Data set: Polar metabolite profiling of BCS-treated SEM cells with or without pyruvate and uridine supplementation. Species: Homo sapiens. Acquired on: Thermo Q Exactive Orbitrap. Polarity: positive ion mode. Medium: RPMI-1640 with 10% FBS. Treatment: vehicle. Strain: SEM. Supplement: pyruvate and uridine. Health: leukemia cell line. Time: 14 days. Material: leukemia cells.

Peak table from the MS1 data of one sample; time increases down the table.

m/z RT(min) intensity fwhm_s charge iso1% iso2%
262.139 10.79 1.1e5 11 - - -
164.128 10.79 9.0e4 32 - - -
315.010 10.79 8.3e4 11 - - -
110.071 10.79 5.7e4 38 - - -
289.053 10.79 4.2e4 20 - - -
178.992 10.79 4.2e4 8 - - -
306.081 10.79 3.9e4 29 - - -
273.071 10.81 1.0e5 14 - - -
322.111 10.81 9.2e4 14 - - -
304.160 10.81 8.9e4 11 - - -
347.070 10.81 8.0e4 23 - - -
294.081 10.81 5.1e4 29 - - -
277.054 10.84 1.3e5 14 - - -
142.948 10.84 9.7e4 15 - - -
342.101 10.89 4.1e4 31 - - -
447.065 10.92 1.7e5 12 - - -
324.057 10.92 9.7e4 12 - - -
346.039 10.92 4.2e4 6 - - -
196.126 10.92 4.0e4 450 - - -
482.995 10.94 1.2e5 12 - - -
284.196 10.94 9.5e4 95 - - -
318.080 10.94 6.4e4 12 - - -
252.992 10.97 3.9e5 14 - - -
181.008 10.97 2.7e5 14 - - -
268.966 10.97 8.5e4 12 - - -
165.051 10.97 6.8e4 23 - - -
261.071 10.97 5.6e4 9 - - -
196.982 10.97 5.5e4 11 - - -
392.967 10.97 5.1e4 11 - - -
476.977 10.97 5.0e4 9 - - -
146.044 10.97 4.3e4 23 - - -
340.085 10.99 1.7e5 14 - - -
389.078 10.99 1.5e5 12 - - -
468.998 10.99 8.1e4 8 - - -
200.041 10.99 6.2e4 14 - - -
461.000 10.99 6.1e4 9 - - -
135.040 10.99 5.9e4 18 - - -
414.949 10.99 5.6e4 9 - - -
276.154 10.99 5.2e4 9 - - -
246.984 11.02 2.7e5 12 - - -
367.095 11.02 2.3e5 40 1 13 -
192.050 11.02 2.3e5 14 - - -
447.016 11.02 1.8e5 9 - - -
349.086 11.02 1.4e5 14 - - -
331.076 11.02 1.2e5 15 - - -
190.034 11.02 1.1e5 12 - - -
337.030 11.02 1.0e5 12 - - -
205.081 11.02 1.0e5 11 - - -
160.075 11.02 9.9e4 47 - - -
225.071 11.02 8.7e4 14 - - -
454.996 11.02 8.0e4 11 - - -
356.057 11.02 5.6e4 8 - - -
441.065 11.02 5.6e4 9 - - -
273.036 11.02 5.3e4 11 - - -
218.065 11.02 4.8e4 35 - - -
360.138 11.02 4.2e4 14 - - -
494.088 11.02 4.2e4 26 - - -
156.029 11.02 3.9e4 24 - - -
365.080 11.04 4.5e5 17 1 15 -
442.061 11.04 2.5e5 9 - - -
334.075 11.04 1.6e5 11 - - -
313.065 11.04 1.4e5 14 - - -
208.045 11.04 7.8e4 15 - - -
462.991 11.04 7.7e4 9 - - -
569.006 11.04 6.2e4 21 - - -
489.083 11.04 5.3e4 31 - - -
254.086 11.04 5.0e4 21 - - -
304.065 11.04 4.6e4 23 - - -
231.061 11.04 4.5e4 8 - - -
260.196 11.04 4.5e4 14 - - -
303.081 11.07 1.2e5 20 - - -
611.019 11.07 9.7e4 15 - - -
677.085 11.07 6.9e4 17 - - -
239.066 11.07 4.5e4 14 - - -
589.041 11.09 3.5e5 15 - - -
759.966 11.09 1.2e5 23 1 34 -
484.128 11.09 4.4e4 46 - - -
737.989 11.12 4.6e5 17 1 32 21
567.058 11.12 1.5e5 12 - - -
753.961 11.12 8.4e4 17 - - -
734.056 11.12 4.2e4 6 - - -
104.107 11.12 4.0e4 43 - - -
97.028 11.14 1.6e5 12 - - -
627.943 11.14 1.4e5 18 1 27 -
97.026 11.14 7.8e4 12 - - -
809.004 11.14 5.6e4 9 - - -
545.957 11.14 5.5e4 15 - - -
205.154 11.14 4.9e4 14 - - -
300.200 11.14 4.4e4 444 - - -
382.076 11.17 2.3e5 21 1 16 -
589.006 11.17 1.8e5 15 1 26 16
191.066 11.17 1.4e5 23 - - -
426.988 11.17 1.3e5 18 - - -
746.093 11.17 1.0e5 12 - - -
911.998 11.17 8.9e4 12 - - -
590.045 11.17 6.1e4 14 - - -
508.031 11.17 5.6e4 11 - - -
387.032 11.17 3.9e4 20 - - -
214.098 11.17 3.9e4 21 - - -
381.080 11.19 6.8e4 21 - - -
